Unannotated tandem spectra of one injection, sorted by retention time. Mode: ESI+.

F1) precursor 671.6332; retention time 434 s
mz,I
102.067,0.31
117.090,0.12
124.080,0.51
133.085,1.00
144.076,0.24
146.093,0.31
155.098,0.31
166.090,0.29
168.107,0.17
177.112,0.65
188.103,0.26
190.120,0.11
199.126,0.19
210.116,0.14
221.138,0.35
232.129,0.12
243.151,0.19
265.165,0.18

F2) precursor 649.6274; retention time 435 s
mz,I
102.067,0.39
117.091,0.09
124.080,0.35
133.085,1.00
144.076,0.21
146.093,0.36
155.098,0.21
166.089,0.16
168.107,0.22
177.112,0.60
188.102,0.14
190.120,0.10
199.125,0.22
210.118,0.11
221.138,0.32
234.092,0.16
243.151,0.11
265.164,0.10

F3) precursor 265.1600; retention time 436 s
mz,I
104.048,0.33
105.033,0.51
115.053,0.16
118.065,1.00
119.068,0.16
120.079,0.23
121.064,0.25
128.050,0.32
132.044,0.23
135.024,0.23
156.043,0.32
178.079,0.21
179.085,0.34
205.086,0.20
206.096,0.96
207.101,0.23
234.091,0.43
235.096,0.16

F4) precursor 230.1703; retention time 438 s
mz,I
102.090,0.15
103.054,0.09
104.048,1.00
105.032,0.21
115.053,0.17
128.062,0.06
129.069,0.15
144.044,0.08
144.079,0.08
146.117,0.94
147.121,0.06
156.079,0.14
170.154,0.14
172.113,0.06
182.097,0.06
184.113,0.14
212.107,0.10
228.103,0.09

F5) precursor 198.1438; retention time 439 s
mz,I
98.060,0.80
104.048,0.33
105.033,0.24
115.053,1.00
117.068,0.65
124.110,0.39
124.966,0.26
127.053,0.69
128.057,0.24
143.073,0.60
144.079,0.33
154.066,0.71
155.064,0.89
156.063,0.32
157.076,0.28
169.134,0.27
171.090,0.24
182.061,0.47

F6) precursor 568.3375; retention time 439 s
mz,I
102.066,0.48
117.090,0.06
124.080,0.44
133.085,1.00
144.076,0.13
146.093,0.33
155.098,0.32
166.090,0.15
168.107,0.14
177.112,0.59
188.104,0.12
199.125,0.20
210.117,0.08
221.139,0.24
232.129,0.07
243.151,0.13
265.164,0.12
565.978,0.08

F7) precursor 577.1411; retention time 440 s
mz,I
102.066,0.48
117.090,0.09
124.080,0.57
133.085,1.00
144.076,0.17
146.093,0.41
155.099,0.39
166.091,0.15
168.107,0.21
177.112,0.68
188.104,0.17
190.120,0.11
199.126,0.28
210.116,0.08
221.138,0.36
232.130,0.10
243.151,0.17
265.165,0.17

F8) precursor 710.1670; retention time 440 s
mz,I
102.067,0.29
117.091,0.19
124.080,0.44
133.086,1.00
144.076,0.14
146.093,0.28
155.099,0.20
166.090,0.13
168.108,0.23
177.112,0.60
188.103,0.22
190.120,0.13
199.125,0.22
210.116,0.17
221.137,0.30
232.130,0.10
243.152,0.16
265.163,0.12

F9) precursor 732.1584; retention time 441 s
mz,I
102.066,0.37
117.089,0.16
124.079,0.35
133.085,1.00
144.076,0.24
146.093,0.37
155.099,0.31
166.090,0.27
168.107,0.17
177.112,0.62
188.104,0.20
190.120,0.09
199.126,0.25
210.116,0.10
221.139,0.42
243.151,0.20
254.142,0.13
265.165,0.18

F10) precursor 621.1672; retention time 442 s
mz,I
102.066,0.39
117.090,0.08
124.080,0.51
133.085,1.00
144.076,0.14
146.093,0.36
155.098,0.31
166.090,0.17
168.107,0.18
177.112,0.63
188.103,0.13
190.120,0.09
199.125,0.21
210.116,0.09
221.138,0.27
232.129,0.07
243.152,0.16
265.164,0.15

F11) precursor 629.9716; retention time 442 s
mz,I
102.066,0.37
117.090,0.08
124.080,0.51
133.085,1.00
144.076,0.14
146.093,0.33
155.098,0.29
166.090,0.15
168.107,0.15
177.112,0.59
188.103,0.13
190.120,0.11
199.125,0.20
210.116,0.11
221.138,0.28
232.129,0.08
243.151,0.14
265.165,0.14

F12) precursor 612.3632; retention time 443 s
mz,I
102.066,0.43
117.090,0.10
124.080,0.60
133.085,1.00
144.076,0.14
146.093,0.36
155.099,0.36
166.090,0.16
168.107,0.23
177.112,0.62
188.103,0.12
199.125,0.22
210.116,0.08
221.139,0.34
232.129,0.09
243.151,0.16
265.164,0.14
610.338,0.09

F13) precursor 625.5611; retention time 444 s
mz,I
102.066,0.43
117.090,0.09
124.080,0.51
133.085,1.00
144.076,0.11
146.093,0.34
155.099,0.33
166.090,0.13
168.107,0.19
177.112,0.64
188.103,0.13
190.120,0.09
199.125,0.21
210.116,0.09
221.138,0.34
232.130,0.07
243.152,0.14
265.164,0.14

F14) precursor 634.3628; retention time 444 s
mz,I
102.066,0.41
117.090,0.10
124.080,0.50
133.085,1.00
144.076,0.14
146.093,0.37
155.098,0.33
166.090,0.12
168.107,0.15
177.112,0.55
188.103,0.11
190.120,0.10
199.125,0.24
210.116,0.08
221.138,0.33
232.129,0.08
243.151,0.15
265.165,0.15

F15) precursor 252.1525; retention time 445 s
mz,I
103.053,0.15
104.049,0.23
105.034,0.17
105.051,0.06
106.064,0.07
118.064,0.17
119.048,1.00
119.072,0.19
120.053,0.20
120.080,0.16
129.071,0.06
135.043,0.07
136.074,0.08
155.062,0.08
178.076,0.08
202.121,0.11
203.126,0.09
204.172,0.09

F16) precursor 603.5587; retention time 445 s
mz,I
102.066,0.44
117.090,0.13
124.080,0.44
133.085,1.00
144.076,0.15
146.093,0.31
155.098,0.33
166.090,0.22
168.106,0.15
177.112,0.65
188.104,0.16
190.120,0.08
199.125,0.21
221.138,0.31
232.129,0.12
243.152,0.18
254.143,0.09
265.166,0.15

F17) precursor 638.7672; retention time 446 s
mz,I
102.066,0.36
124.080,0.47
133.085,1.00
144.076,0.19
146.093,0.35
155.099,0.28
166.090,0.15
168.107,0.14
177.112,0.51
188.103,0.12
190.120,0.09
199.125,0.19
210.116,0.10
221.138,0.25
232.129,0.12
243.151,0.12
254.142,0.10
265.165,0.17

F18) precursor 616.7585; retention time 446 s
mz,I
102.066,0.51
117.091,0.09
124.080,0.48
133.085,1.00
144.077,0.16
146.093,0.34
155.099,0.32
166.090,0.18
168.107,0.17
177.112,0.60
188.102,0.15
190.120,0.11
199.125,0.16
210.116,0.12
221.139,0.30
232.130,0.10
254.143,0.07
265.164,0.12

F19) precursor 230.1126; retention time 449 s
mz,I
103.053,0.19
115.053,0.42
120.080,0.53
128.061,0.31
129.069,0.39
130.066,0.15
141.070,0.21
144.080,0.21
155.060,0.16
156.080,0.27
167.072,0.20
170.096,0.18
184.075,0.27
184.112,0.34
200.071,0.17
212.107,0.85
213.110,0.17
228.102,1.00

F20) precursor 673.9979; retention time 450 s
mz,I
102.067,0.37
117.090,0.13
124.080,0.52
133.086,1.00
144.076,0.27
146.093,0.34
155.098,0.29
166.090,0.32
168.107,0.29
177.112,0.71
188.103,0.21
190.119,0.11
199.125,0.21
210.117,0.12
221.138,0.23
243.151,0.16
254.141,0.12
265.164,0.17

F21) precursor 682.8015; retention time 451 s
mz,I
102.066,0.33
117.090,0.12
124.080,0.42
133.085,1.00
144.076,0.21
146.094,0.24
155.098,0.26
166.090,0.19
168.107,0.19
177.112,0.69
188.102,0.20
190.120,0.12
199.125,0.19
210.116,0.15
221.138,0.31
232.129,0.14
265.164,0.12
367.136,0.13

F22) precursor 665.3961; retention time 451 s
mz,I
102.066,0.29
124.080,0.49
133.085,1.00
144.076,0.11
146.094,0.33
155.099,0.28
166.091,0.11
168.107,0.14
177.112,0.67
188.104,0.14
190.120,0.11
199.125,0.16
210.115,0.11
221.139,0.27
243.151,0.18
265.165,0.14
320.092,0.11
367.136,0.56

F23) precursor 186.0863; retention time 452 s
mz,I
95.047,0.08
95.083,0.05
97.967,0.12
100.933,0.07
103.053,0.11
105.031,0.16
110.059,1.00
115.054,0.09
116.059,0.05
116.971,0.08
117.937,0.06
118.064,0.06
120.080,0.13
121.063,0.05
126.958,0.06
128.937,0.05
163.086,0.05
186.088,0.06

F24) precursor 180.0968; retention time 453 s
mz,I
97.968,0.07
101.002,0.07
103.053,0.58
104.057,0.11
105.042,0.04
117.055,0.04
118.064,0.06
119.071,0.03
120.080,1.00
121.084,0.05
122.067,0.04
126.966,0.05
127.059,0.03
137.107,0.04

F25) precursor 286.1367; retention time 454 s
mz,I
104.048,0.28
105.033,0.08
114.091,0.31
118.064,0.14
119.048,1.00
119.070,0.11
120.052,0.32
120.081,0.09
134.058,0.09
143.059,0.30
144.065,0.08
151.098,0.13
154.064,0.09
224.117,0.11
252.113,0.40
253.120,0.18
264.033,0.08
265.034,0.13

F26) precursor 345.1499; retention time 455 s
mz,I
105.054,0.06
114.089,0.09
118.064,0.05
120.080,0.33
121.083,0.05
131.070,0.05
134.954,0.06
144.044,0.11
155.071,1.00
156.074,0.07
163.041,0.05
173.080,0.11
180.102,0.18
203.084,0.05
204.136,0.05
234.089,0.05
236.108,0.08
298.084,0.06

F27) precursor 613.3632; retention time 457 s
mz,I
102.066,0.49
117.090,0.10
124.080,0.58
133.086,1.00
144.077,0.14
146.093,0.43
155.098,0.30
166.090,0.16
168.107,0.22
177.112,0.59
188.103,0.12
190.120,0.10
199.125,0.21
210.116,0.09
221.138,0.27
232.130,0.07
243.151,0.08
265.164,0.12

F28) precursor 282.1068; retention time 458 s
mz,I
104.049,0.09
105.033,0.07
118.064,0.11
119.048,1.00
119.071,0.06
120.052,0.09
120.080,0.07
133.010,0.29
154.065,0.37
191.085,0.10
192.094,0.12
208.111,0.07
214.032,0.09
220.088,0.16
236.108,0.22
262.036,0.65
263.038,0.10
280.045,0.17

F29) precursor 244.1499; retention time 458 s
mz,I
97.064,0.57
100.075,0.43
101.041,0.35
110.059,0.42
119.049,0.24
120.080,0.28
125.059,0.35
128.070,1.00
141.995,0.73
142.087,0.71
143.070,0.46
145.076,0.32
157.085,0.39
170.117,0.29
194.028,0.84
198.057,0.36
200.055,0.33
228.048,0.38

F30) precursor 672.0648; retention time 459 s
mz,I
102.066,0.38
117.091,0.11
124.080,0.56
131.071,0.08
133.085,1.00
144.077,0.19
146.093,0.32
155.098,0.25
166.090,0.21
168.106,0.24
177.112,0.63
188.103,0.14
190.120,0.10
199.125,0.23
210.117,0.09
221.138,0.27
243.152,0.11
265.164,0.14

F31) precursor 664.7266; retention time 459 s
mz,I
102.066,0.43
117.090,0.13
124.080,0.51
133.085,1.00
144.077,0.19
146.093,0.40
155.098,0.22
166.090,0.20
168.107,0.21
177.112,0.62
188.103,0.16
190.119,0.10
199.125,0.20
210.116,0.14
221.138,0.35
243.151,0.15
265.165,0.13
319.057,0.09

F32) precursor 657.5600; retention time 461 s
mz,I
102.067,0.63
117.090,0.11
124.080,0.52
133.085,1.00
134.089,0.07
144.077,0.19
146.093,0.21
155.098,0.14
166.089,0.15
168.106,0.07
177.112,0.38
188.102,0.15
199.126,0.07
210.116,0.09
221.138,0.09
227.117,0.07
232.129,0.06
655.275,0.07

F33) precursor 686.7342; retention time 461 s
mz,I
102.066,0.71
117.091,0.11
124.080,0.77
131.069,0.10
133.085,1.00
134.089,0.06
144.076,0.27
146.094,0.22
155.099,0.18
166.090,0.29
168.107,0.09
177.113,0.56
188.103,0.26
210.117,0.13
221.139,0.15
232.128,0.07
265.136,0.08
284.089,0.12

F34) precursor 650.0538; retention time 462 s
mz,I
102.066,0.67
117.090,0.09
124.080,0.54
133.085,1.00
134.089,0.08
144.076,0.32
146.093,0.29
155.098,0.16
166.090,0.24
168.106,0.12
177.112,0.44
188.103,0.15
190.120,0.07
199.125,0.07
210.116,0.09
221.138,0.11
232.129,0.07
254.143,0.06

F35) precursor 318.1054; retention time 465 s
mz,I
105.033,0.23
202.078,0.19
203.085,0.81
204.089,0.16
227.072,0.13
228.081,1.00
229.067,0.19
229.083,0.26
230.096,0.50
231.099,0.11
240.035,0.32
253.043,0.49
254.047,0.10
256.076,0.15
274.087,0.41
292.099,0.11
301.046,0.33
316.180,0.10

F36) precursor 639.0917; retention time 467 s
mz,I
102.067,0.68
113.058,0.04
117.090,0.14
124.080,0.55
131.069,0.07
133.085,1.00
134.089,0.09
144.076,0.24
146.093,0.30
155.099,0.14
159.092,0.08
166.090,0.17
168.107,0.09
177.112,0.37
188.103,0.12
190.120,0.06
210.117,0.10
221.139,0.12

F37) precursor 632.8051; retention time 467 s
mz,I
102.066,0.73
117.090,0.08
124.080,0.66
131.070,0.05
133.085,1.00
134.090,0.06
144.076,0.17
146.093,0.37
155.098,0.17
159.102,0.05
166.090,0.21
168.107,0.09
175.096,0.05
177.112,0.37
188.103,0.13
210.116,0.08
221.139,0.12
367.137,0.09

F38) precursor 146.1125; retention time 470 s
mz,I
102.046,0.25
102.967,0.12
103.053,1.00
104.055,0.09
105.043,0.31
108.079,0.13
115.055,0.09
116.048,0.40
116.908,0.22
118.064,0.14
125.026,0.12
128.057,0.09
131.048,0.18
133.054,0.09
134.918,0.17
135.110,0.09
144.043,0.10
144.079,0.10

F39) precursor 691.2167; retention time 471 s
mz,I
102.066,0.59
115.074,0.08
117.090,0.12
124.080,0.49
131.071,0.07
133.085,1.00
144.077,0.35
146.093,0.29
155.099,0.10
166.090,0.24
168.107,0.11
177.112,0.43
188.103,0.20
199.125,0.07
210.117,0.11
221.140,0.07
286.140,0.07
419.224,0.06

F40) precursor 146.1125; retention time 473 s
mz,I
95.045,0.09
101.999,0.10
102.045,0.15
103.053,1.00
104.053,0.13
105.046,0.21
105.915,0.15
113.978,0.13
115.054,0.25
117.061,0.22
118.067,0.33
121.010,0.12
131.050,0.16
134.095,0.15
137.900,0.10
143.075,0.14
144.044,0.11
144.078,0.20

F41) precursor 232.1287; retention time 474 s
mz,I
103.054,0.22
104.048,1.00
105.032,0.25
112.033,0.23
117.058,0.29
120.085,0.25
121.075,0.37
128.057,0.26
130.066,0.53
141.068,0.34
146.116,0.25
154.065,0.55
170.066,0.26
173.998,0.22
181.098,0.23
184.108,0.26
212.108,0.41
229.096,0.26

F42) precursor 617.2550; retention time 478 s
mz,I
102.066,0.12
124.080,0.10
133.085,0.16
146.093,0.05
177.112,0.06
320.126,1.00
321.129,0.19

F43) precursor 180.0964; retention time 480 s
mz,I
95.048,0.04
97.968,0.05
101.001,0.11
103.054,0.16
106.065,0.03
111.043,0.06
115.052,0.04
117.068,0.04
120.080,0.31
121.030,0.46
121.064,0.03
126.968,0.04
149.023,1.00
149.044,0.06
150.026,0.11

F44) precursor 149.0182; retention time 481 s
mz,I
95.047,0.10
99.982,0.10
100.023,0.12
103.053,0.84
103.897,0.09
104.056,0.17
105.044,0.23
105.069,0.14
116.912,0.12
119.064,0.10
120.044,0.08
121.028,1.00
121.038,0.82
121.078,0.13
122.040,0.10
132.071,0.08
135.104,0.09
140.975,0.10

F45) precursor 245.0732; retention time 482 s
mz,I
115.054,0.32
116.060,0.24
120.080,0.34
130.066,0.19
131.071,0.17
132.081,0.23
134.018,0.25
143.074,0.14
144.080,0.40
145.088,0.16
149.041,0.14
156.080,0.13
170.096,0.13
172.111,1.00
173.117,0.27
198.056,0.12
200.106,0.54
201.115,0.31

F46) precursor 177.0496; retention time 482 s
mz,I
101.002,0.19
103.052,0.06
105.071,0.03
111.040,0.03
113.963,0.04
117.056,0.04
117.069,0.10
118.064,0.04
120.080,0.06
121.028,0.70
122.041,0.04
122.085,0.07
128.060,0.08
134.955,0.03
147.074,0.03
149.022,1.00
150.026,0.12
161.050,0.03

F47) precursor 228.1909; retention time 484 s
mz,I
104.005,0.04
108.080,0.03
115.053,0.04
128.063,0.08
129.069,0.04
140.142,0.04
149.024,0.06
150.025,0.09
151.027,0.04
153.099,0.04
168.138,1.00
169.141,0.19
178.032,0.08
181.100,0.05
211.012,0.05
212.102,0.05
214.113,0.04
226.034,0.06

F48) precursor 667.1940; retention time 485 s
mz,I
102.066,0.55
113.059,0.06
117.090,0.15
124.080,0.57
131.070,0.09
133.085,1.00
144.077,0.18
146.093,0.24
155.099,0.15
166.090,0.18
168.107,0.10
177.113,0.40
188.103,0.11
190.120,0.07
193.113,0.06
199.125,0.06
210.116,0.07
221.138,0.09

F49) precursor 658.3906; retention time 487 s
mz,I
102.066,0.39
117.090,0.18
124.080,0.45
133.085,1.00
144.077,0.14
146.093,0.35
155.099,0.22
166.090,0.20
168.107,0.20
177.112,0.59
188.103,0.12
190.120,0.13
199.125,0.15
210.117,0.09
221.138,0.33
243.152,0.11
254.142,0.09
265.165,0.12

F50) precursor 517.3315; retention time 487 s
mz,I
102.067,0.70
117.090,0.10
124.080,0.67
129.102,0.14
133.085,1.00
144.076,0.21
146.093,0.34
155.098,0.20
166.090,0.12
168.106,0.12
175.097,0.06
177.112,0.47
188.103,0.10
199.125,0.11
210.117,0.07
221.139,0.12
294.181,0.06
517.337,0.82

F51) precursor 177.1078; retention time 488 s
mz,I
95.084,0.29
101.002,1.00
102.999,0.19
103.053,0.50
105.045,0.20
111.997,0.27
115.054,0.60
116.005,0.29
120.080,0.32
121.028,0.71
121.061,0.19
121.087,0.32
128.064,0.48
129.068,0.41
133.964,0.18
142.076,0.18
146.102,0.17
149.022,0.76

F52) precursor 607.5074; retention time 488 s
mz,I
99.080,0.06
102.066,0.69
111.072,0.05
117.090,0.13
124.080,0.64
131.070,0.07
133.085,1.00
134.089,0.05
144.076,0.19
146.093,0.32
155.099,0.18
166.090,0.11
168.107,0.11
177.112,0.37
188.103,0.10
190.120,0.05
210.116,0.06
221.138,0.09

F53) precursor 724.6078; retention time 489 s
mz,I
102.066,0.51
117.090,0.15
124.080,0.43
131.071,0.07
133.085,1.00
134.089,0.06
144.076,0.21
146.093,0.33
155.099,0.12
166.091,0.20
168.106,0.11
177.112,0.37
188.104,0.14
190.120,0.06
193.112,0.05
199.126,0.08
221.138,0.09
232.129,0.09

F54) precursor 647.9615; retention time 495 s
mz,I
99.080,0.10
102.066,0.71
113.059,0.07
117.090,0.14
124.080,0.62
131.070,0.07
133.085,1.00
134.088,0.07
144.076,0.27
146.093,0.34
155.098,0.16
166.090,0.23
168.107,0.12
177.113,0.41
188.103,0.13
190.120,0.08
210.116,0.12
221.138,0.13

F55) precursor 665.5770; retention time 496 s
mz,I
99.079,0.15
102.066,0.35
117.090,0.21
124.080,0.51
133.086,1.00
144.076,0.18
146.093,0.35
155.099,0.22
166.090,0.19
168.107,0.20
177.112,0.62
188.103,0.16
199.125,0.19
210.117,0.11
221.139,0.26
243.151,0.13
254.143,0.10
265.165,0.14

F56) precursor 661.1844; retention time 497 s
mz,I
99.079,0.10
102.066,0.61
117.090,0.16
124.080,0.61
131.070,0.08
133.085,1.00
134.089,0.08
144.076,0.22
146.093,0.31
155.099,0.16
166.090,0.20
168.107,0.08
177.112,0.42
188.103,0.10
199.124,0.06
210.116,0.08
221.138,0.10
232.130,0.06

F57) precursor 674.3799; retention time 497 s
mz,I
99.079,0.11
102.066,0.52
115.074,0.07
117.090,0.16
124.080,0.57
131.070,0.08
133.085,1.00
134.088,0.06
144.076,0.28
146.093,0.31
155.099,0.15
166.090,0.20
168.107,0.14
177.112,0.42
188.103,0.17
210.116,0.09
221.139,0.10
232.129,0.07

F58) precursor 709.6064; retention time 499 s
mz,I
99.079,0.17
102.066,0.28
117.090,0.23
124.080,0.37
133.085,1.00
144.077,0.17
146.094,0.30
155.098,0.21
166.090,0.19
168.107,0.15
177.112,0.52
188.103,0.16
199.125,0.18
210.116,0.14
221.139,0.26
232.130,0.14
243.151,0.11
265.165,0.13

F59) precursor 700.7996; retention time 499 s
mz,I
99.079,0.13
102.067,0.30
117.090,0.17
124.080,0.41
133.085,1.00
144.076,0.16
146.093,0.31
155.099,0.20
166.090,0.14
168.107,0.17
177.112,0.52
188.103,0.16
190.120,0.13
199.125,0.17
210.117,0.12
221.138,0.23
243.152,0.13
265.165,0.12

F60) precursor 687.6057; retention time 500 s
mz,I
99.079,0.09
102.066,0.57
117.090,0.12
124.080,0.52
131.070,0.08
133.085,1.00
134.089,0.06
144.077,0.23
146.094,0.26
155.099,0.11
166.090,0.17
168.107,0.09
177.112,0.36
188.103,0.11
190.120,0.06
199.125,0.06
210.116,0.08
221.138,0.12

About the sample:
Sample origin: Photorhabdus or Xenorhabdus
Instrument: impact
Preparation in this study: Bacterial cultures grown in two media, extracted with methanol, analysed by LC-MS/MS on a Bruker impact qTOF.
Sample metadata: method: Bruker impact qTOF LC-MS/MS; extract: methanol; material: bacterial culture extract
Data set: PhotoXeno Thai screen
Tags: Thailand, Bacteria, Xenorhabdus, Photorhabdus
